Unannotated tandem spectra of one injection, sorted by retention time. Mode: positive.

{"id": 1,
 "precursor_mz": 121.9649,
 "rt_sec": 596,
 "msms": [[120.959, 5], [121.076, 3], [121.931, 5], [121.966, 100], [122.074, 4], [122.096, 24]]}

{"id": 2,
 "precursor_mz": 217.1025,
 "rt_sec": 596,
 "msms": [[80.948, 56], [90.977, 16], [120.081, 5], [148.979, 5], [150.102, 4], [172.093, 4], [174.108, 7], [191.116, 7], [199.126, 5], [217.104, 100]]}

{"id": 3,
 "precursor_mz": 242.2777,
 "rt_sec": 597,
 "msms": [[85.102, 100], [98.024, 43], [106.948, 47], [126.029, 56], [136.063, 38], [158.951, 51], [175.000, 35], [201.112, 31], [215.046, 29]]}

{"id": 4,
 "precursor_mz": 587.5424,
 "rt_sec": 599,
 "msms": [[80.947, 4], [158.977, 5], [194.088, 4], [216.924, 4], [217.926, 4], [226.953, 11], [227.955, 3], [234.017, 3], [255.053, 3], [273.143, 3], [284.891, 3], [284.954, 3], [301.215, 4], [302.827, 3], [343.218, 5], [352.893, 8], [381.074, 4], [386.959, 3], [420.874, 3], [438.964, 3], [496.879, 3], [508.980, 3], [540.716, 3], [544.978, 3], [583.857, 3], [584.083, 3], [585.281, 5], [587.547, 100]]}

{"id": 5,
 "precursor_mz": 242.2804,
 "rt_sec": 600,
 "msms": [[85.101, 100], [90.975, 61], [100.119, 33], [120.077, 21], [172.978, 57], [173.988, 20], [174.113, 41], [175.042, 28], [184.981, 27], [204.116, 40], [224.138, 29], [227.110, 28], [227.143, 19]]}

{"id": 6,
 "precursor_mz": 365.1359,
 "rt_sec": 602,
 "msms": [[90.977, 88], [122.021, 9], [123.042, 7], [158.963, 56], [163.006, 7], [163.031, 5], [168.037, 7], [170.029, 4], [172.976, 7], [173.973, 8], [183.065, 11], [191.018, 5], [195.970, 9], [198.026, 5], [205.159, 5], [223.118, 7], [226.951, 84], [227.025, 6], [231.058, 9], [252.881, 6], [298.972, 10], [299.032, 4], [302.181, 6], [305.063, 4], [305.161, 5], [309.132, 4], [319.050, 6], [365.135, 100]]}

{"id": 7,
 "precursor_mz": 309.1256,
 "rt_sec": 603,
 "msms": [[90.977, 100], [156.995, 19], [180.131, 20], [195.096, 18], [195.968, 27], [201.135, 32], [221.113, 20], [241.163, 34], [258.986, 36], [263.958, 36], [281.289, 34], [307.150, 54]]}

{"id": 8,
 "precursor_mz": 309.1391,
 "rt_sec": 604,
 "msms": [[90.977, 100], [123.110, 49], [125.984, 96], [137.095, 32], [148.015, 51], [151.986, 53], [156.072, 58], [171.032, 32], [172.984, 36], [175.123, 49], [185.036, 45], [198.044, 47], [243.097, 36], [243.940, 32], [251.124, 55], [253.154, 74], [264.125, 53], [270.274, 32], [307.148, 57], [307.202, 55]]}

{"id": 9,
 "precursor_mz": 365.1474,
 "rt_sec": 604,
 "msms": [[90.977, 78], [149.023, 11], [158.929, 10], [158.962, 76], [159.966, 8], [198.869, 10], [212.114, 10], [225.956, 11], [226.950, 100], [227.128, 9], [227.956, 15], [235.136, 10], [253.933, 15], [255.132, 9], [296.358, 13], [320.865, 8], [331.180, 8], [363.150, 15], [363.177, 9]]}

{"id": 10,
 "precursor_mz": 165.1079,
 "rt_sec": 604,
 "msms": [[82.066, 6], [83.047, 5], [107.060, 5], [122.072, 5], [123.081, 5], [124.052, 6], [124.088, 100], [125.074, 3], [125.086, 7], [138.069, 4], [147.096, 9], [148.081, 4]]}

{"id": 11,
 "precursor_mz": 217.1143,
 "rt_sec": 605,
 "msms": [[80.948, 100], [82.946, 10], [90.979, 41], [158.098, 9], [160.005, 14], [166.999, 11], [172.088, 13], [176.058, 9], [176.116, 10], [177.130, 9], [188.079, 12], [188.119, 13], [210.243, 12]]}

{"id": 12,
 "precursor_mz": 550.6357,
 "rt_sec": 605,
 "msms": [[80.951, 1], [90.978, 2], [108.986, 1], [158.965, 2], [178.831, 1], [216.912, 1], [219.058, 1], [226.952, 2], [243.946, 1], [272.949, 1], [296.328, 2], [297.349, 2], [298.346, 7], [299.356, 4], [300.362, 1], [311.882, 1], [316.953, 2], [329.066, 1], [344.885, 1], [415.232, 1], [436.896, 2], [463.736, 1], [486.972, 1], [491.287, 2], [527.638, 1], [546.738, 1], [547.350, 1], [550.629, 100]]}

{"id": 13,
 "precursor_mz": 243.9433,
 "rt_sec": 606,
 "msms": [[85.095, 6], [106.955, 6], [107.968, 10], [133.975, 6], [135.988, 5], [175.075, 8], [175.953, 5], [176.936, 5], [178.977, 7], [186.102, 5], [198.998, 4], [199.125, 4], [202.080, 6], [202.104, 7], [205.041, 5], [214.121, 4], [221.013, 5], [225.150, 4], [242.284, 100]]}

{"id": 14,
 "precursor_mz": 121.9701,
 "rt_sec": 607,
 "msms": [[95.060, 100]]}

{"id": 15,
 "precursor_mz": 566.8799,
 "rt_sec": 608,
 "msms": [[90.976, 34], [158.964, 30], [168.028, 9], [191.024, 9], [226.948, 100], [226.998, 9], [233.017, 11], [233.079, 13], [267.166, 13], [282.280, 37], [294.931, 10], [295.121, 10], [295.899, 17], [297.973, 13], [301.097, 9], [310.307, 27], [328.093, 11], [331.004, 14], [358.868, 12], [362.923, 63], [420.875, 9], [430.897, 15], [430.942, 12], [482.867, 9], [495.792, 9], [508.296, 9], [517.058, 11], [564.595, 11]]}

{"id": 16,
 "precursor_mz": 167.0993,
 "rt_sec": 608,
 "msms": [[84.047, 6], [85.047, 7], [109.075, 8], [123.090, 4], [124.087, 100], [125.064, 5], [125.092, 38], [126.100, 5], [148.090, 4], [149.087, 4], [167.099, 33]]}

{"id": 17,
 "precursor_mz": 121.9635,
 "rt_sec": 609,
 "msms": [[121.075, 4], [121.967, 100], [122.071, 17], [122.095, 14], [122.139, 4]]}

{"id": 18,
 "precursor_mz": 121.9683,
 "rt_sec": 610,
 "msms": [[94.067, 9], [95.060, 6], [121.966, 100]]}

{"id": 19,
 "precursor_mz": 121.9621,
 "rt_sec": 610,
 "msms": [[95.090, 4], [108.074, 9], [121.966, 100]]}

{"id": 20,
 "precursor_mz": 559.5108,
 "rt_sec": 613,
 "msms": [[82.946, 2], [90.975, 11], [158.962, 8], [178.990, 3], [207.021, 3], [216.925, 6], [218.084, 3], [226.949, 19], [254.050, 3], [284.954, 3], [286.909, 4], [292.235, 2], [320.953, 2], [352.899, 4], [354.889, 4], [362.925, 3], [421.246, 3], [422.959, 5], [433.125, 3], [443.965, 4], [488.941, 2], [515.326, 2], [556.263, 3], [556.492, 3], [557.282, 4], [557.376, 6], [557.510, 6], [559.518, 100]]}

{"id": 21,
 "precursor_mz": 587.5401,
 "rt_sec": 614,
 "msms": [[90.974, 4], [158.960, 2], [191.022, 3], [191.939, 2], [195.973, 4], [216.911, 2], [226.949, 6], [234.013, 3], [237.110, 2], [298.303, 2], [352.895, 5], [357.219, 2], [369.012, 3], [384.872, 2], [387.198, 2], [401.192, 3], [450.177, 3], [451.944, 3], [459.858, 3], [466.383, 2], [496.866, 4], [496.895, 3], [543.346, 2], [550.258, 2], [552.802, 2], [574.009, 3], [585.966, 4], [587.546, 100]]}

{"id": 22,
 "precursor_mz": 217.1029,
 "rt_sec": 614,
 "msms": [[80.950, 25], [82.947, 6], [89.991, 8], [90.976, 32], [136.056, 11], [162.091, 7], [171.033, 6], [217.106, 100]]}

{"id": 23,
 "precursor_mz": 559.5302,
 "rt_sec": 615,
 "msms": [[90.975, 34], [137.053, 22], [150.935, 20], [158.966, 97], [186.979, 21], [197.115, 21], [216.925, 22], [226.904, 26], [226.950, 100], [256.964, 20], [258.084, 21], [295.885, 24], [322.128, 22], [353.028, 23], [359.127, 20], [420.885, 23], [431.233, 21], [431.874, 23], [490.981, 28], [491.154, 21], [492.967, 25], [493.190, 21], [516.968, 21], [556.608, 31], [557.357, 27], [557.401, 25], [557.523, 28], [557.884, 24]]}

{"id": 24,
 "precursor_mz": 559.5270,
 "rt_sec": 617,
 "msms": [[90.977, 6], [152.962, 2], [158.963, 6], [191.013, 2], [191.108, 2], [217.044, 2], [226.921, 3], [226.950, 14], [237.989, 3], [253.920, 3], [295.940, 2], [326.946, 3], [353.156, 4], [357.066, 2], [377.167, 2], [386.992, 3], [414.983, 2], [420.892, 3], [422.890, 3], [425.079, 3], [447.846, 2], [451.387, 2], [490.049, 2], [555.415, 3], [556.365, 3], [557.433, 2], [557.499, 3], [559.519, 100]]}

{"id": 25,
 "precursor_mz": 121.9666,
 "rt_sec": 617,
 "msms": [[80.050, 13], [83.058, 12], [121.967, 100]]}

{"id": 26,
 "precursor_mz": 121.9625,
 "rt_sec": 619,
 "msms": [[103.951, 8], [121.966, 100]]}

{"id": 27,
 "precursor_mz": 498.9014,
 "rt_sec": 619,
 "msms": [[90.976, 18], [137.054, 5], [139.076, 4], [140.070, 5], [158.965, 27], [181.055, 5], [197.084, 5], [204.989, 5], [207.086, 5], [226.950, 100], [227.952, 11], [237.107, 4], [281.135, 4], [292.980, 9], [294.936, 8], [295.976, 4], [303.896, 5], [314.024, 4], [335.127, 4], [361.170, 4], [362.921, 15], [452.848, 4], [455.188, 5], [457.276, 8], [479.382, 5], [495.562, 7], [496.254, 5], [496.331, 8]]}

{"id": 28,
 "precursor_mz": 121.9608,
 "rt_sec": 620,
 "msms": [[84.043, 100]]}

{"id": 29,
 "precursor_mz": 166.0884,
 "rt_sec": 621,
 "msms": [[83.064, 4], [84.047, 5], [85.077, 6], [123.088, 4], [124.057, 4], [124.087, 100], [125.083, 20], [127.086, 4], [148.087, 12], [149.089, 6]]}

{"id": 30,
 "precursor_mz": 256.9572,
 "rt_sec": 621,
 "msms": [[87.973, 16], [90.976, 100], [97.064, 11], [104.006, 6], [148.012, 6], [168.107, 7], [175.095, 7], [189.048, 5], [190.024, 7], [199.097, 6], [200.113, 9], [217.126, 5]]}

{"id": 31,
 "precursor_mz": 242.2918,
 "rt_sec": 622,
 "msms": [[85.103, 69], [89.994, 65], [106.951, 85], [107.965, 81], [113.109, 92], [161.001, 96], [172.982, 88], [174.939, 100], [175.029, 77], [175.916, 88]]}

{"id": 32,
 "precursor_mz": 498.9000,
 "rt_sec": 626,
 "msms": [[87.976, 4], [90.978, 25], [133.082, 5], [158.930, 5], [158.962, 17], [159.971, 8], [176.148, 6], [221.116, 6], [226.952, 100], [227.954, 5], [228.957, 7], [255.124, 4], [291.966, 6], [294.933, 10], [313.159, 4], [338.973, 5], [341.185, 6], [345.237, 4], [362.934, 15], [388.869, 6], [430.883, 6], [461.009, 5], [472.025, 6], [477.768, 4], [496.590, 6], [497.199, 8], [497.271, 5], [497.319, 10]]}

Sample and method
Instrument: impact
Study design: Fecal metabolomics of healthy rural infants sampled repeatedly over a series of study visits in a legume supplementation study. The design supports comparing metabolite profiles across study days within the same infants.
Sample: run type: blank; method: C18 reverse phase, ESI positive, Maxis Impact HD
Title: Malawi Legume Study
Repository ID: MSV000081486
